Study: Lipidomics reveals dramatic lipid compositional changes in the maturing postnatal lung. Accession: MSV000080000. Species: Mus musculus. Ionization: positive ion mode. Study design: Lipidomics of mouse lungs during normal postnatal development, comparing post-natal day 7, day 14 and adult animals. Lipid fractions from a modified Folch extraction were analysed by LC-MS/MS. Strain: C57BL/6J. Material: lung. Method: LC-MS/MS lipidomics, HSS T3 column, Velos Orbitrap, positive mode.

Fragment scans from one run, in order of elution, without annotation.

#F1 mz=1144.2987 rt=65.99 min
223.0619, 101
224.0616, 23
225.0400, 22
237.0775, 1000
238.0780, 208
299.0572, 28
311.0966, 61
355.0663, 27

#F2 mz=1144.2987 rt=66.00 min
237.0189, 1000
238.0834, 370
281.0746, 215
311.1562, 369
312.2002, 174
341.0545, 263
342.0651, 162
355.1048, 281
356.1088, 214
371.1532, 103
372.0713, 143
385.2017, 187
386.2459, 90
429.0732, 250
445.2111, 98
446.1721, 103
459.1050, 91
460.2235, 134
504.1637, 123
520.2316, 83
533.2162, 125
607.1838, 162
608.2667, 150
681.5963, 135
756.9656, 78
829.0687, 103
830.2579, 100
1113.3894, 94

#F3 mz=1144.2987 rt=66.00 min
237.0220, 1000
265.0584, 29
266.9693, 92
281.0811, 148
311.0784, 339
324.9856, 45
340.9733, 195
355.1113, 386
356.2281, 31
371.1023, 250
385.1461, 167
415.0017, 62
429.0955, 368
445.2054, 110
459.2006, 151
503.0422, 119
505.1366, 47
519.0607, 63
533.1547, 150
607.1671, 168
681.2496, 216
755.1744, 154
829.3030, 150
903.3087, 107
1094.1765, 49
1095.3464, 38
1111.3341, 55
1112.2682, 63

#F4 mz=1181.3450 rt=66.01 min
910.0441, 23
1130.5825, 55
1131.6306, 212
1132.2493, 1000
1133.1553, 22

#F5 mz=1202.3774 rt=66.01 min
550.5336, 52
553.4512, 31
568.5454, 27
575.5229, 21
576.4214, 1000
577.3048, 210
580.3893, 26
591.6844, 38
592.7472, 73
597.5060, 27
627.6145, 28
649.4622, 72
747.8943, 239
748.7583, 49
790.5886, 92
791.6471, 125
794.5171, 30
875.2422, 25
918.5370, 41
1143.2672, 118
1144.8840, 25
1186.0881, 131

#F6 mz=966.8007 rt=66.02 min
577.4944, 590
599.7328, 164
603.6640, 134
617.6318, 143
619.6963, 346
620.6301, 479
621.4887, 585
623.5461, 220
639.6068, 171
649.6097, 157
650.6906, 251
651.5643, 589
653.5450, 154
664.6292, 184
665.4348, 234
666.5538, 361
667.5704, 866
669.5259, 292
679.5410, 190
693.5790, 185
710.7753, 182
711.6179, 129
903.7903, 466
907.1770, 406
907.8005, 471
921.8591, 204
948.8777, 965
949.8416, 1000

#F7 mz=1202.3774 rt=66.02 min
281.0135, 37
429.1544, 30
504.9388, 162
550.3799, 206
551.2672, 103
576.4622, 1000
591.3890, 119
607.1058, 60
625.7151, 75
654.0867, 54
679.5612, 219
706.7242, 64
734.6521, 104
747.4690, 153
794.5708, 148
870.5826, 119
890.2587, 32
910.1537, 92
980.1527, 174
1001.9945, 51
1030.9521, 53
1111.5802, 72
1125.4169, 58
1143.6569, 117
1184.9893, 138

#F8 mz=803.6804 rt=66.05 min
184.0175, 1000
184.9755, 109
453.5183, 22
467.4237, 31
468.4801, 23
521.4774, 26
547.5448, 66
549.4979, 21
576.5479, 25
577.5587, 25
661.7314, 81
662.6622, 499
663.6277, 42
680.5867, 128
744.8210, 87
745.5472, 109
760.5940, 30
761.5543, 33
768.8397, 28
784.9929, 33
785.7965, 204
786.6158, 109

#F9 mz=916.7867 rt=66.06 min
93.0699, 26
93.9721, 23
95.0851, 86
97.1014, 28
105.0692, 23
109.1004, 43
121.1009, 41
124.9989, 43
135.1162, 40
146.9809, 128
149.1310, 27
184.0720, 1000
199.9676, 20
212.0127, 21
261.2569, 25
263.2344, 22
272.1803, 23
556.3242, 33
557.3495, 39
601.5148, 135
617.5045, 103
619.5275, 69
661.4757, 34
711.6259, 43
733.6068, 173
784.6244, 21
786.2997, 25
858.4013, 23

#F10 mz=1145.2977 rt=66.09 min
166.9543, 26
181.7766, 31
223.0618, 115
224.0611, 33
225.0511, 30
237.0778, 1000
238.0786, 375
238.1460, 29
239.0744, 175
253.9917, 26
263.8831, 31
377.2693, 26
578.4592, 26
785.3738, 28
914.0318, 28
1042.6880, 34

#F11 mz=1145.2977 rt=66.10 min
237.1261, 1000
238.0832, 490
239.0532, 221
280.9952, 262
281.9781, 209
311.0867, 289
312.2112, 228
313.0501, 362
314.0463, 206
341.0674, 211
355.1553, 559
356.0675, 283
357.0559, 313
372.2099, 253
386.0334, 264
429.1810, 570
430.1340, 297
445.4350, 286
446.2063, 334
461.2881, 232
462.2354, 204
506.4892, 280
536.2117, 225
549.2631, 311
608.1902, 290
906.2223, 210
1115.3060, 332
1128.9224, 249

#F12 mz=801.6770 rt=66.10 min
184.0003, 1000
184.9255, 32
520.6007, 42
521.5173, 44
660.6404, 140
741.6157, 22
766.6466, 20
783.0128, 32
783.7108, 314
784.7366, 169

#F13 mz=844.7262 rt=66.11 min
184.0293, 1000
185.0464, 128
186.0733, 70
465.4643, 23
513.5389, 39
514.4380, 60
562.4728, 28
563.5436, 35
564.5225, 57
571.4436, 21
587.6053, 40
588.5731, 50
589.5853, 77
600.5925, 24
617.6652, 21
644.4962, 27
659.6387, 360
671.8138, 44
672.5780, 108
673.4752, 30
703.6520, 168
785.6506, 70
826.7096, 200
827.7749, 45

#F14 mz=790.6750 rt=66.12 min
184.0248, 1000
185.0544, 106
186.0571, 42
325.2339, 30
467.4000, 27
468.5162, 32
469.4062, 30
470.3775, 40
489.4041, 120
492.5023, 23
493.4335, 31
519.4823, 24
535.3943, 104
563.5186, 62
574.5150, 25
575.5540, 38
591.4878, 68
605.5826, 769
619.4850, 137
649.6710, 248
731.5851, 24
747.5963, 37
755.5945, 21
772.5073, 98
773.6448, 169

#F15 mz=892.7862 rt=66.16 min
183.9986, 618
551.6306, 176
563.3727, 162
573.5494, 89
575.6415, 169
577.6331, 197
578.6053, 166
579.5970, 125
589.6129, 102
591.3820, 513
592.4404, 163
593.5292, 319
594.5629, 137
595.6633, 117
605.5994, 188
611.5743, 95
617.5790, 88
618.5089, 171
619.5479, 392
693.5623, 169
707.6160, 470
709.7108, 96
751.6771, 1000
829.7327, 98
833.6128, 526
857.8490, 137
874.7916, 279
875.7380, 242

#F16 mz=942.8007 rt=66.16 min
95.0851, 138
96.9645, 68
146.9803, 129
184.0719, 1000
237.9186, 60
239.7514, 74
240.7890, 62
331.2623, 229
332.2650, 135
358.9518, 55
367.2222, 150
380.4533, 79
490.8735, 74
493.1740, 56
662.4750, 114
685.9705, 63
686.4691, 106
730.9148, 66
781.4774, 58
799.9000, 71
818.3740, 61
866.6903, 58

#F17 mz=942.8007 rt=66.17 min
367.2009, 137
368.2083, 126
593.5549, 170
594.4584, 137
595.5419, 93
615.5541, 154
620.5178, 92
621.5975, 129
625.6491, 94
626.5583, 86
627.5255, 184
641.5083, 231
643.6178, 114
644.4998, 96
645.5002, 87
661.5714, 163
662.5709, 103
665.4374, 100
669.5258, 137
685.5405, 129
686.5847, 377
687.5406, 120
759.6636, 173
879.7051, 139
882.6235, 128
883.6127, 1000
924.6364, 302
925.6707, 361

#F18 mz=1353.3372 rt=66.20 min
281.1263, 81
282.0206, 157
295.0123, 148
324.9933, 355
326.8676, 397
327.9489, 129
341.0525, 665
341.9405, 127
355.0790, 725
356.1090, 759
357.0023, 77
371.1102, 534
372.0110, 333
373.1426, 395
429.0997, 1000
430.1255, 723
445.0627, 389
446.1564, 425
521.3181, 294
523.1499, 123
626.7355, 77
819.1453, 66
925.7866, 119
937.5406, 118
1032.7677, 136
1277.2993, 132
1294.2303, 135
1336.0638, 152

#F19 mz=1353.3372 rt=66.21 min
281.1325, 523
298.9370, 107
324.9190, 87
341.0449, 1000
342.0563, 202
355.0741, 888
356.1828, 298
371.1343, 396
372.1984, 92
429.1566, 829
430.2076, 617
445.1449, 584
446.0878, 184
475.9151, 69
503.2448, 294
504.3986, 195
505.0294, 57
519.6548, 282
666.1121, 56
696.6644, 128
773.5863, 52
794.7993, 74
874.7775, 94
961.0640, 217
1113.8015, 55
1157.7609, 68
1193.0594, 104
1207.0133, 135

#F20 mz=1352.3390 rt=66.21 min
280.9539, 193
282.0904, 35
325.0617, 203
341.0057, 579
355.1410, 1000
359.0171, 171
370.0930, 43
371.0261, 468
401.0255, 182
414.8654, 92
429.0772, 731
445.0207, 523
455.4394, 57
461.1849, 98
503.1208, 271
519.1639, 121
701.4369, 92
724.9092, 102
742.3375, 75
745.5587, 51
787.8984, 55
860.6608, 24
1064.1063, 163
1274.5973, 109
1292.9402, 153
1319.1755, 83
1333.8451, 127
1334.9199, 73

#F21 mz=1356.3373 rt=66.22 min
328.0913, 120
339.1097, 193
341.0033, 672
341.9763, 370
355.1154, 1000
356.1896, 242
356.9247, 131
371.2204, 207
373.1166, 250
373.9284, 170
416.1109, 91
430.0814, 253
431.0034, 297
432.2917, 123
445.9587, 141
447.1097, 224
448.0062, 300
520.9736, 231
557.8716, 101
631.6134, 172
760.6917, 296
837.8666, 105
839.0175, 163
1022.1439, 182
1296.1573, 386
1323.3986, 196
1324.4734, 224
1337.8912, 190

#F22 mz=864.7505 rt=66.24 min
184.0265, 32
257.1514, 40
517.4075, 89
518.4432, 111
519.4247, 148
542.4371, 71
543.5227, 91
544.4623, 89
545.4512, 94
549.4861, 115
551.5008, 580
565.4929, 437
566.4486, 29
567.4427, 77
568.4308, 49
569.4683, 75
577.5351, 266
591.4996, 1000
593.4923, 68
597.4609, 34
619.5941, 45
647.5216, 48
649.5400, 44
681.6146, 64
805.5734, 447
829.5797, 59
846.8423, 38
847.6821, 508

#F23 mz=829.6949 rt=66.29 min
184.0880, 1000
186.1200, 40
197.9557, 66
250.0976, 31
283.0969, 36
289.1760, 34
299.0843, 71
313.1260, 31
499.6855, 41
501.4944, 62
545.5394, 31
547.2786, 55
550.0254, 83
573.3748, 53
577.6420, 110
589.6605, 61
601.5468, 30
612.5337, 31
613.3602, 86
630.8648, 32
687.9105, 145
688.6661, 826
770.5504, 129
771.4443, 54
799.0861, 73
811.7169, 256
812.6660, 154
820.5765, 89

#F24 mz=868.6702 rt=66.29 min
183.9922, 1000
523.5914, 21
549.5353, 74
551.5781, 96
568.4733, 24
587.5889, 53
597.4809, 30
604.4647, 32
613.6616, 54
668.5461, 25
683.6989, 135
727.6931, 518
809.7000, 33
825.6150, 75
850.7942, 46
851.7550, 25

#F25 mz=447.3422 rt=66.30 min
85.0676, 176
99.0785, 181
141.0299, 715
148.9142, 44
289.0204, 1000
307.1348, 310
429.4597, 37
431.1380, 50

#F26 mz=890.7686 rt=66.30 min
543.4495, 41
544.4260, 96
545.4398, 95
547.5383, 34
568.4412, 29
569.4950, 49
570.4432, 85
571.4451, 118
575.4919, 389
577.5053, 1000
578.1084, 37
589.4367, 51
591.4606, 832
592.3733, 35
593.4857, 301
595.5045, 23
603.6002, 79
617.5101, 918
619.4753, 58
645.5138, 37
673.5186, 25
707.6428, 34
831.5592, 198
832.5946, 24
855.8221, 33
872.6282, 41
873.6803, 387
890.7710, 23

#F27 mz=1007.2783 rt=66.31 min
405.3322, 487
408.2129, 119
418.4024, 153
457.4827, 125
484.4763, 144
503.6072, 194
611.4994, 195
641.8430, 152
661.3375, 207
669.6036, 124
673.6196, 159
675.7279, 182
681.5402, 209
686.6293, 129
690.3395, 114
725.6674, 350
727.5747, 110
773.7535, 118
836.6383, 158
864.7244, 233
947.7916, 148
948.6577, 287
975.8225, 1000
976.9080, 184
980.1013, 117
988.8383, 801
989.8828, 387
990.7188, 150

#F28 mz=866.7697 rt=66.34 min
184.0244, 387
517.4423, 65
518.5328, 129
519.5330, 124
552.5434, 68
565.4863, 154
566.5311, 269
567.4850, 338
569.4534, 91
570.4862, 83
571.5331, 95
572.6174, 80
577.6469, 83
578.5157, 223
579.5494, 253
592.6526, 334
593.5481, 398
597.5451, 67
611.4875, 63
650.5933, 67
651.5828, 114
681.5861, 191
725.7274, 309
806.9681, 100
807.6591, 435
831.6793, 77
848.8656, 90
849.7357, 1000

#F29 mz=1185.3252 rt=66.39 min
465.7202, 203
536.4518, 178
538.3262, 120
549.3066, 37
562.3698, 87
563.3733, 118
576.5531, 1000
580.6607, 148
634.8160, 219
651.5499, 216
729.3827, 149
731.5347, 317
774.6682, 155
849.3363, 51
850.5634, 70
856.6455, 68
872.6848, 59
900.8018, 46
966.8121, 227
985.9847, 35
1126.9064, 268

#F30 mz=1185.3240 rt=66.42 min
450.9994, 246
460.4075, 248
500.4199, 100
548.2632, 403
550.5244, 387
585.5662, 443
609.5251, 689
636.2932, 335
690.4579, 482
849.7527, 1000
903.9352, 525
940.9669, 250
944.5822, 587
1009.2445, 67
1054.2455, 319
1097.0648, 347
1110.8362, 305
1125.9235, 256
1140.3401, 232
1153.6299, 682
1155.5558, 121
1169.0905, 245

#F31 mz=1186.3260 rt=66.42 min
355.0413, 123
561.6030, 76
563.3761, 216
576.3510, 318
577.4181, 1000
635.5349, 188
731.5373, 116
732.5558, 128
858.7388, 133
947.5148, 55
966.1443, 83
1128.8275, 120
1139.5328, 206
1156.3984, 120

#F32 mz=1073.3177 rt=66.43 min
223.0612, 99
225.0448, 50
237.0775, 1000
238.0782, 310
239.0744, 231
245.1064, 43
246.9490, 33
341.0009, 34
393.3837, 38
421.4914, 31
461.0069, 31
548.1910, 34
568.5299, 30
576.7977, 39
616.9272, 34
631.6071, 32
656.3947, 31
663.4820, 32
668.4520, 34
675.4210, 32
690.7843, 38

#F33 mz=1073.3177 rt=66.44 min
237.0214, 1000
237.9713, 452
239.0230, 477
240.0906, 81
268.9929, 116
311.0760, 244
311.9821, 189
313.0742, 127
342.0712, 162
355.0909, 187
356.2024, 252
357.1162, 157
358.0945, 95
371.0893, 85
372.2047, 93
373.1494, 141
385.1088, 125
429.9671, 91
431.1243, 98
462.1071, 105
535.1614, 93
578.0753, 82
608.2018, 79
609.3625, 103
684.3251, 140
966.3407, 234
1041.3118, 129
1054.3884, 241

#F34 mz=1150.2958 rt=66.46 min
113.0866, 31
160.9290, 32
208.0357, 46
223.0630, 77
225.0540, 30
237.0773, 1000
238.0779, 488
239.0740, 560
240.0746, 161
241.0681, 38
311.0962, 52
313.0911, 40
357.0628, 38
407.8590, 25
422.4451, 29
457.0649, 30
474.5395, 30
484.0834, 27
497.2925, 31
606.6732, 26
711.9417, 31
1035.5166, 34
1089.7534, 33

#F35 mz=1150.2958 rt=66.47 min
237.0447, 1000
238.0085, 571
239.0945, 782
240.0541, 327
241.0818, 228
281.1017, 179
283.1241, 189
311.1966, 454
313.1685, 360
341.0839, 193
343.0112, 245
355.1864, 195
357.1049, 363
359.1888, 176
371.1067, 330
431.1311, 239
449.1989, 216
463.4152, 181
464.1086, 230
499.4024, 242
505.1523, 356
506.1862, 228
523.4113, 423
627.5792, 175
684.2356, 185
759.3450, 391
834.5470, 180
1090.9315, 541

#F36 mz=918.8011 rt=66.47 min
551.5785, 107
575.5239, 158
589.5607, 135
591.5017, 179
597.5599, 200
599.5325, 143
601.7010, 376
602.5861, 495
603.6141, 744
604.6309, 297
605.5672, 292
617.5105, 581
618.5217, 599
619.5204, 1000
620.6598, 458
621.6177, 435
637.4271, 144
639.5378, 427
641.5560, 446
643.5544, 360
663.5353, 231
669.5677, 116
733.8376, 207
753.6831, 114
859.6150, 235
883.8020, 842
900.6342, 561
901.8312, 819

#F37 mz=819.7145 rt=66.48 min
184.0390, 1000
185.0117, 255
186.0090, 114
351.1998, 53
352.2377, 41
468.4311, 24
489.4411, 99
490.4189, 166
491.4759, 47
539.4424, 143
541.5519, 25
562.5193, 35
589.4528, 53
590.4363, 130
591.3918, 85
596.6123, 26
617.4706, 84
618.4822, 234
619.4968, 94
621.4517, 104
646.5217, 26
647.5729, 27
800.8141, 47
801.7167, 149

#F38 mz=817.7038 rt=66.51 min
184.0202, 1000
185.0046, 88
186.0331, 33
351.1594, 25
489.3695, 55
589.4050, 36
617.4493, 60
645.4856, 27
798.8278, 36
799.7274, 157
800.7020, 24

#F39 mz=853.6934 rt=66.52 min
95.0853, 34
109.1008, 25
120.9653, 235
124.9992, 62
164.0071, 187
184.0719, 1000
185.0758, 99
670.6096, 37
690.6416, 108
712.6246, 46

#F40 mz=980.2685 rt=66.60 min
149.0437, 646
167.0540, 258
221.0823, 687
225.0407, 599
227.0203, 57
234.2576, 22
239.0929, 433
266.9966, 31
281.0488, 498
285.0074, 323
295.1022, 72
299.0593, 947
341.0156, 395
344.9737, 197
355.0672, 782
359.0255, 1000
400.9810, 99
415.0340, 406
418.9902, 65
429.0843, 213
441.1824, 25
474.4994, 24
474.9951, 38
586.4456, 22
643.1495, 28
664.8143, 23
673.8804, 23
758.9631, 23

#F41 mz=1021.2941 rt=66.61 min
373.1052, 29
417.3742, 71
471.3012, 27
498.4847, 38
575.3959, 32
585.4211, 31
627.4821, 79
634.7388, 45
650.1053, 29
669.5056, 30
673.5110, 34
691.5519, 491
692.4525, 1000
693.4631, 174
717.4548, 184
718.5659, 534
719.5457, 107
721.5538, 35
827.2474, 35
840.6006, 66
859.6688, 29
868.5981, 38
939.7272, 39
960.7612, 94
961.7712, 82
985.1361, 52
989.6404, 32
1002.9547, 53

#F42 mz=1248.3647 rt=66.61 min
163.0597, 64
223.0598, 145
237.0773, 1000
238.0782, 208
277.0864, 57
286.1197, 64
306.9097, 53
306.9399, 52
311.0927, 102
385.7067, 63
404.8792, 49
412.3453, 71
436.7714, 65
492.2193, 59
646.9708, 58
785.8782, 91
942.3708, 62
960.1353, 63
1185.6908, 63
1233.5925, 72

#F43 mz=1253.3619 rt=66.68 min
981.2084, 24
982.3303, 37
1203.1469, 144
1204.3242, 1000

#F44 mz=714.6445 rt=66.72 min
439.3736, 78
440.3486, 296
441.3760, 249
467.4252, 203
468.4050, 659
469.3795, 728
495.4077, 184
496.4338, 737
497.4231, 1000
498.2298, 27
523.4250, 22
524.5436, 77
525.5168, 141

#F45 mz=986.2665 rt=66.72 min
281.0107, 403
282.0118, 506
283.0088, 829
283.9966, 312
284.9929, 328
342.9944, 358
343.9727, 339
355.1312, 218
356.1069, 234
357.0440, 457
358.0504, 397
359.1174, 281
429.1960, 262
430.0793, 276
431.1028, 1000
432.0818, 717
433.0732, 707
434.1422, 331
435.1823, 146
503.1145, 164
504.1463, 258
505.1398, 674
506.1528, 670
507.1469, 818
508.1046, 238
509.1881, 222
969.3323, 374
986.2567, 761

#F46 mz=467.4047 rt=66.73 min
95.1157, 63
109.0773, 342
111.1387, 97
123.0880, 188
125.1311, 33
137.1043, 153
151.1628, 22
155.1075, 118
165.1554, 63
183.1308, 885
184.0690, 39
193.1946, 89
211.1567, 1000
212.1662, 40
239.1976, 160
267.2876, 23
449.4485, 23

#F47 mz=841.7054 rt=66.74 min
183.9821, 1000
311.2073, 21
312.2267, 20
493.4567, 55
494.4064, 244
495.4228, 331
496.4118, 187
543.5620, 42
544.4379, 57
545.4338, 46
546.5125, 64
568.5541, 23
569.4731, 29
597.5688, 34
598.5366, 114
600.4418, 20
623.5646, 24
624.5380, 25
652.5594, 22
656.5555, 74
781.7479, 37
782.6549, 169
806.7625, 48
823.6969, 285
824.6716, 715

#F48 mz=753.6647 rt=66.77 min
204.2076, 100
361.2310, 210
362.2825, 107
364.2888, 903
365.2490, 1000
366.1874, 110
367.2828, 93
390.2204, 648
392.3228, 731
393.2830, 658
441.3532, 272
451.4587, 91
453.3513, 150
467.5170, 98
468.5470, 119
469.3872, 219
479.4941, 170
515.4801, 87
525.5699, 237
527.5636, 202
543.6259, 111
578.6189, 145
612.5527, 739
629.6332, 177
694.8135, 118
695.4373, 677
735.5530, 628
736.5411, 112

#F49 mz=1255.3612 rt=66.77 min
982.4154, 26
984.3107, 29
1205.2919, 113
1206.2997, 1000
1255.3796, 605

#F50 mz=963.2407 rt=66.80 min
313.2535, 171
341.2688, 167
602.7468, 237
616.9475, 267
618.7095, 388
623.5914, 281
645.2986, 185
650.5288, 420
670.6240, 367
671.5941, 212
678.9980, 228
679.7017, 246
681.0096, 176
683.4830, 342
689.5366, 236
699.7657, 218
707.2944, 278
741.3333, 171
806.7917, 283
825.7485, 445
878.7175, 163
892.3965, 166
917.9928, 200
920.1248, 178
927.9069, 454
944.8912, 448
945.7953, 1000
946.5654, 279

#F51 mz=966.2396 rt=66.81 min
293.2135, 53
309.2552, 40
311.2616, 58
312.2083, 33
317.2907, 36
355.1646, 50
367.1780, 42
619.4955, 506
620.4917, 1000
621.4858, 100
622.5249, 97
644.5350, 44
645.4390, 110
646.5422, 171
647.6439, 48
648.5032, 59
661.5547, 40
670.5663, 46
671.6319, 34
672.6461, 39
695.6450, 35
696.5833, 108
709.5945, 39
907.1134, 65
907.8417, 67
948.0640, 60
948.7300, 639
949.7338, 61
